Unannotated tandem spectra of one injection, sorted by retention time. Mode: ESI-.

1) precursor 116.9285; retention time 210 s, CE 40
73.0296	1
99.9257	12
116.9286	100

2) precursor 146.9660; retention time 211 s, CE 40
61.9884	100
146.9659	7

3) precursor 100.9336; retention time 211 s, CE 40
83.9309	1
100.9336	100

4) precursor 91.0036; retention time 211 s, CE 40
44.9982	100

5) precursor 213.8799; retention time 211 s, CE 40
159.8926	9
177.9032	100
202.0791	54
203.0830	10
213.8799	5

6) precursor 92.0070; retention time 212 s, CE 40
44.9982	92
46.0016	100

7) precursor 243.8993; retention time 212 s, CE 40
61.9884	100
197.9065	23
202.0788	53
203.0821	9
243.8993	31

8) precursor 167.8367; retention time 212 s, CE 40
132.8679	100
167.8365	35

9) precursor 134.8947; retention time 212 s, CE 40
66.0097	1
77.9732	1
99.9259	3
134.8946	100

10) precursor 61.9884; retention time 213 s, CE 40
61.9884	100

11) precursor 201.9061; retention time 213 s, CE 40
61.9885	6
116.9286	100

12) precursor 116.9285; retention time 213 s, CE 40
73.0295	1
99.9259	12
116.9286	100

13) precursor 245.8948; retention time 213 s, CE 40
61.9884	100
199.9020	17
202.0790	64
203.0825	8
245.8952	29

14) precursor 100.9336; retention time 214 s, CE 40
83.9310	1
100.9336	100

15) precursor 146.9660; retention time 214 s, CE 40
61.9884	100
102.9319	7
146.9661	6

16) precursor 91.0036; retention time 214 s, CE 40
44.9982	100

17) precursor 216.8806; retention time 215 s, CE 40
61.9884	100
116.9285	17
170.8873	46
178.9028	4
199.8513	22
202.0788	86
203.0814	16
216.8804	30

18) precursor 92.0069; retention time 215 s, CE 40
44.9982	88
46.0016	100

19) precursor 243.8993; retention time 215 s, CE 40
61.9884	100
197.9064	24
202.0787	18
243.8993	38

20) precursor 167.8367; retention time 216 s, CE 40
132.8679	100
167.8368	33

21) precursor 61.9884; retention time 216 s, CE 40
61.9884	100

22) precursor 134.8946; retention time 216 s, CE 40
99.9259	2
134.8947	100

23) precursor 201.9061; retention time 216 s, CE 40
61.9885	4
99.9260	6
116.9286	100

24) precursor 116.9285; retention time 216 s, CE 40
99.9258	12
116.9286	100

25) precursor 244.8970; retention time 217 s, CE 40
61.9884	100
199.9019	20
202.0789	31
203.0824	4

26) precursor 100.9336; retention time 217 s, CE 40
83.9310	1
100.9336	100

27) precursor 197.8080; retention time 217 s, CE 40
61.9883	61
68.9958	9
73.9000	4
103.9764	28
112.9857	12
160.8423	40
162.8391	100
197.8079	92

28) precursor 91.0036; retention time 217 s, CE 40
44.9982	100

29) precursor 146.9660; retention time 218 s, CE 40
61.9884	100
100.9337	3
102.9321	17
130.9399	6
146.9661	6

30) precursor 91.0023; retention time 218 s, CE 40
44.9982	94
46.0016	100

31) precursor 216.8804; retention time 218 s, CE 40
61.9883	100
116.9286	24
124.8952	3
170.8875	41
199.8514	32
202.0789	58
203.0826	8
216.8808	29

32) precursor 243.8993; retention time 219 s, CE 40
61.9884	100
197.9066	23
202.0790	10
243.8994	38

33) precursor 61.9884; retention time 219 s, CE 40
61.9884	100

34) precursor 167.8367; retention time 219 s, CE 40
132.8680	100
167.8368	33

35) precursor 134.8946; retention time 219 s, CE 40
99.9262	2
134.8947	100

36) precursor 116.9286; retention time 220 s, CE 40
73.0296	1
99.9258	12
116.9286	100

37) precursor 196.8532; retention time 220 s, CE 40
61.9885	6
106.9267	5
134.8654	100
134.9328	4
196.8533	11

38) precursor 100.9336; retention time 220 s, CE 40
83.9310	1
100.9336	100

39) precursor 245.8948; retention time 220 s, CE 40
61.9884	100
199.9020	21
202.0790	21
203.0841	3
245.8951	32

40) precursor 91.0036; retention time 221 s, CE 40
44.9982	100

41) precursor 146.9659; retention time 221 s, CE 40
61.9884	100
100.9336	3
102.9318	20
130.9397	11
146.9659	6

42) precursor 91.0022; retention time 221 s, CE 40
44.9982	97
46.0016	100

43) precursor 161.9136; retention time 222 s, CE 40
61.9884	12
115.9207	100
161.9134	38

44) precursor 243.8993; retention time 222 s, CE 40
61.9884	100
151.9135	3
197.9064	25
202.0790	8
243.8994	37

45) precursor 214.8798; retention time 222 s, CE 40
61.9884	100
116.9286	22
124.8941	6
170.8876	38
199.8512	29
202.0789	57
203.0825	8

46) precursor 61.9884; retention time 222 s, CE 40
61.9884	100

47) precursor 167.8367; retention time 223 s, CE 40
132.8679	100
167.8367	31

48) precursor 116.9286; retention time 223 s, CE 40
99.9258	13
116.9286	100

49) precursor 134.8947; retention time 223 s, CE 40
66.0094	1
99.9257	2
134.8946	100

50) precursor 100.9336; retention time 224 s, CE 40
83.9308	1
100.9336	100

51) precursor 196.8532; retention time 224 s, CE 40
61.9886	6
106.9269	4
134.8654	100
196.8536	11

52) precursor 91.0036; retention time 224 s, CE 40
44.9982	100

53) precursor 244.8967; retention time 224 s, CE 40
61.9884	100
199.9018	22
202.0789	21

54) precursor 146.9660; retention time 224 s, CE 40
61.9884	100
100.9338	3
102.9318	18
130.9397	10
146.9658	6

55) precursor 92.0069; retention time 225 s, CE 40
44.9982	84
46.0016	100

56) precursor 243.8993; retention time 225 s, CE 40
61.9884	100
197.9065	25
202.0787	9
243.8994	39

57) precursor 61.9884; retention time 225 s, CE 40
61.9884	100

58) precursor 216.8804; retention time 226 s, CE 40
61.9884	100
116.9285	25
124.8945	4
170.8877	50
178.9031	3
199.8508	27
202.0789	67
203.0837	8
216.8809	23

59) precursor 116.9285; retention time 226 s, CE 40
73.0296	1
99.9258	12
116.9286	100

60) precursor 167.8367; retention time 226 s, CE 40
132.8679	100
167.8369	29

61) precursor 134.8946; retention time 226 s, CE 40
66.0099	1
99.9257	3
134.8947	100

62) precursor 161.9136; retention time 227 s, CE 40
61.9884	16
115.9207	100
161.9135	41

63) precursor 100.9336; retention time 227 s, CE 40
83.9310	1
100.9336	100

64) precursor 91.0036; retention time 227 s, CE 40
44.9982	100

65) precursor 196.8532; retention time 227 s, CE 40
61.9885	7
134.8655	100
161.8854	4
196.8530	11

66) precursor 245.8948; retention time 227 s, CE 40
61.9884	100
199.9020	24
202.0787	25
203.0823	4
245.8951	36

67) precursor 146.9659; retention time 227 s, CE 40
61.9884	100
100.9337	4
102.9320	21
130.9400	6
146.9659	6

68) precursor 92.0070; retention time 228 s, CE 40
44.9982	92
46.0016	100

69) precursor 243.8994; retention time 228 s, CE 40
61.9884	100
197.9064	24
202.0788	12
243.8994	37

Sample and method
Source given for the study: Gastrolobium bilobum
MS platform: Thermo Orbitrap Exploris 240
Preparation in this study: Frozen ground tissue extracted with biphasic MTBE/water/acetonitrile; aqueous phase analysed by HILIC ( BEH) on Orbitrap Exploris 240, negative mode; MS/MS on pooled samples.
Treatment: untreated control
Sample: tissue factor: Bacteria Extract; treatment factor: No Treatment; chromatography: HILIC; Acquity BEH (50 mm length × 2.1 mm i.d. 1.7 µm particle size); material: Plant
Project: Untargeted analysis of Gastrolobium bilobum
Accession: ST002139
